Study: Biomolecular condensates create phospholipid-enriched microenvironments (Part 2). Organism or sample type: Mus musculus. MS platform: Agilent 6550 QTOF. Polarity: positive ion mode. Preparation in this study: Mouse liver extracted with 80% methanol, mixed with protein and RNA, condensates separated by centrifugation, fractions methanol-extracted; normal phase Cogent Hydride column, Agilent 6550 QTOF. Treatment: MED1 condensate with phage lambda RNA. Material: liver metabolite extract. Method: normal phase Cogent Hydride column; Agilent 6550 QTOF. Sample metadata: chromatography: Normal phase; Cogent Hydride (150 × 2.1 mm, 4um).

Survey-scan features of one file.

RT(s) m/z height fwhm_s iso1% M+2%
39 327.3 4.8e4 9 32 -
40 269.2 1.1e5 28 - -
40 313.3 8.9e4 10 - -
40 327.3 7.0e4 10 22 -
40 313.2 6.0e4 10 - -
41 201.1 4.6e5 17 16 -
41 299.2 5.9e4 14 - -
41 237.1 5.2e4 43 - -
41 200.1 4.9e4 22 - -
41 186.1 4.6e4 18 - -
43 89.1 2.4e5 17 5 -
43 255.2 9.5e4 43 23 -
43 299.2 8.1e4 28 - -
44 285.2 8.7e4 42 19 -
44 227.2 8.4e4 43 - -
44 257.2 6.5e4 27 - -
44 257.2 5.4e4 11 - -
45 313.3 8.6e4 16 - -
46 61.0 6.6e4 18 - -
46 131.1 6.0e4 15 - -
47 292.1 1.8e5 17 - -
48 213.2 6.5e4 43 - -
49 264.1 8.4e4 40 - -
49 255.2 8.2e4 16 - -
49 297.2 7.5e4 17 29 -
49 283.2 7.2e4 17 12 13
49 327.2 7.0e4 7 - -
50 355.3 5.2e4 20 - -
51 285.2 6.7e4 18 - -
52 491.3 6.3e4 10 - -
52 341.3 5.3e4 25 - -
53 660.3 4.5e4 11 33 -
54 646.3 5.0e4 11 35 -
55 60.0 1.4e5 49 - -
55 341.3 6.7e4 30 - -
57 346.3 4.1e4 9 - -
58 415.2 1.1e5 42 - -
58 313.3 1.1e5 11 17 26
58 297.3 8.6e4 29 - -
58 271.2 8.0e4 42 18 -
